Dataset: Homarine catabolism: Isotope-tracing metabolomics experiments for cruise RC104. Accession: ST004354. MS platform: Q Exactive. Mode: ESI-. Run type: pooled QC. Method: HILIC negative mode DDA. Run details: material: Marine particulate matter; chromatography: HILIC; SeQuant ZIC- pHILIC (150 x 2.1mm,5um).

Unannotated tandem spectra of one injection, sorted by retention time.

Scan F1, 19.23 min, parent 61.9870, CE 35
61.9871 100
61.9952 47
60.9919 1

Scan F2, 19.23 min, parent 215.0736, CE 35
215.0736 100
66.9649 23
149.1155 15
148.9610 14
65.9570 10
147.1000 8
143.9998 6
144.0082 4
93.0527 4
142.9964 4
174.9402 3
74.9926 3
132.9833 3
92.0493 3
159.0108 2
188.9536 2
138.0386 2
139.0421 2
192.9512 2
65.9655 2
158.0072 1

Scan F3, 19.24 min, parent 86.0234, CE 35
86.0235 100
79.1503 5
72.3407 5
61.3217 5
59.0127 5
66.5562 5
66.4314 5
55.8155 5
58.8830 5
65.9479 5
60.7794 5
56.1395 5
63.7598 5
61.6888 4

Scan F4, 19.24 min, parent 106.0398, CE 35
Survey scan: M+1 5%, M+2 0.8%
106.0399 100
65.0133 16
64.0181 12

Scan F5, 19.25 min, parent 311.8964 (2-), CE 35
250.9332 100
237.9429 81
272.9292 67
272.4291 51
285.9185 51
250.4340 40
251.4331 33
237.4439 31
263.9229 30
285.4193 27
273.4282 26
246.9487 23
294.9231 23
238.4434 23
217.7649 22
298.8951 20
217.7513 19
259.9384 16
294.4243 13
263.4252 13
320.9044 13
224.9534 12
307.9136 11
295.4233 10
276.9112 10
302.0353 10
259.4399 9
405.3074 9

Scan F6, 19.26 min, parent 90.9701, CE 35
90.9701 100
74.9896 12
50.0024 7
59.9661 1
64.0181 1
65.0151 1
89.0247 1

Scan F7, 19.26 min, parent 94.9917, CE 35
76.9688 100
94.9918 53

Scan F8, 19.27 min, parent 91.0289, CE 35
91.0289 100
74.9895 28
50.0024 23
64.0181 4
59.9661 2
52.9126 2

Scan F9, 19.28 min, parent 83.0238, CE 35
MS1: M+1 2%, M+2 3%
83.0238 100
65.0133 2
65.9973 1

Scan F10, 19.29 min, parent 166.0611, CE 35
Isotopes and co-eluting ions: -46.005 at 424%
79.9562 100
124.0506 17
74.9926 13
97.0396 12
82.0400 10
81.0447 10
109.0397 6
123.0553 4
65.9973 4

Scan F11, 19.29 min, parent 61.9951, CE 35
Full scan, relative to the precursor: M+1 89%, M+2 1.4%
61.9872 100
61.9952 46
60.9920 1

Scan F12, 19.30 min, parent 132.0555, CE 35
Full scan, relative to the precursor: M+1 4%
132.0557 100
91.0289 100
67.0289 76
105.0446 40
74.9925 23
65.0133 20
81.0446 19
64.0180 7
50.0024 6
58.0286 4

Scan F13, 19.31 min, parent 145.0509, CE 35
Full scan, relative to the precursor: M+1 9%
118.0400 100
145.0510 42
77.0133 10
65.0133 7
104.0242 5

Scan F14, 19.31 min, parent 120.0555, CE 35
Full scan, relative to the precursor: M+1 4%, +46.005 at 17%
120.0556 100
94.9918 7
79.0289 4
65.0133 4
65.9973 2
105.0320 1
93.0080 1
93.0446 1
63.8997 1
85.8782 1
56.9607 1
88.0218 1

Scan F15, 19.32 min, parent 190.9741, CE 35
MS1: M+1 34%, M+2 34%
190.9742 100
164.9386 2
132.9832 2
150.9585 1
90.9700 1
74.9925 1

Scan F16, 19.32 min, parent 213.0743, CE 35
213.0781 100
64.9691 20
149.1156 12
63.9612 10
147.0999 7
142.0043 4
93.0527 3
141.0006 3
92.0494 3
136.0428 3
157.0154 2
148.1122 2
65.9684 1
156.0117 1
137.0465 1
146.0968 1

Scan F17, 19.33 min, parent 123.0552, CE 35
123.0553 100
81.0446 82
82.0286 22
65.0134 15
58.0287 15
82.0398 10
64.0182 10
95.0605 7
96.0444 7
60.9919 5
79.0291 4
54.9178 4

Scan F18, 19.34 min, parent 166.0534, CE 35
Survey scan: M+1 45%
166.0536 100
79.9561 45
124.0504 11
97.0393 8
82.0399 5
81.0446 5
74.9926 5
65.0132 4
139.0504 4
109.0396 4
83.0239 3
80.9639 3
125.0347 3
124.0867 2

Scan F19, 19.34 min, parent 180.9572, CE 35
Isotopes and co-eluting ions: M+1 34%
74.9926 100
140.9646 40
158.9753 13
82.0397 4

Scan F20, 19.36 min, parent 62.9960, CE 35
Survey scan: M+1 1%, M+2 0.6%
62.9961 100

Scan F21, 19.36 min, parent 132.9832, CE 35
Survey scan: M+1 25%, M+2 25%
132.9833 100
74.9926 9
91.0290 2
65.0133 2
106.0398 2
93.0001 2
92.0323 1
82.0397 1
92.0242 1
106.0476 1

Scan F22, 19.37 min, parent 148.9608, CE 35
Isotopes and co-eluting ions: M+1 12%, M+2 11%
148.9609 100
74.9926 56
106.0399 3

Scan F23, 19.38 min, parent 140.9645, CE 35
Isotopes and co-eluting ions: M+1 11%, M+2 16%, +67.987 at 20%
74.9926 100

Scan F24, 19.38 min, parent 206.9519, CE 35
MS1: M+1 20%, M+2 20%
206.9518 100
132.9833 8
74.9926 1

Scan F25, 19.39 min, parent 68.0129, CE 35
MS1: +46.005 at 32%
68.0129 100
50.0024 36
65.9973 3

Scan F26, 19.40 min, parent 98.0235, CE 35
98.0235 100
66.0086 3
80.0241 2
70.0285 2
61.9973 2

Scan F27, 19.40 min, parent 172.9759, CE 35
131.0815 100
132.9832 77
172.9760 67
74.9925 38
154.9588 13
132.0556 9
146.0350 7
90.9701 5
65.0132 5
119.0238 5

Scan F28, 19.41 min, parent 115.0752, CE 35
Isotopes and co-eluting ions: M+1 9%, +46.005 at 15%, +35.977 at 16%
115.0753 100
74.9926 47
73.0395 19
71.0491 18
60.8868 5
89.0131 5
71.0126 4
72.0590 4

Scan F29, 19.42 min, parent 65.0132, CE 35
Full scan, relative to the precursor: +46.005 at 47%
65.0133 100
64.0055 3
64.9691 1

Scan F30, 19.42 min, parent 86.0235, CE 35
86.0236 100
72.4721 6
72.5126 6
66.5967 5
69.6300 5
75.7660 5
63.9245 5
53.5714 5
66.3856 5
67.0629 5
62.4522 5
57.7479 5
77.7054 5
75.5074 5
52.7304 4
79.3787 4
69.4454 4
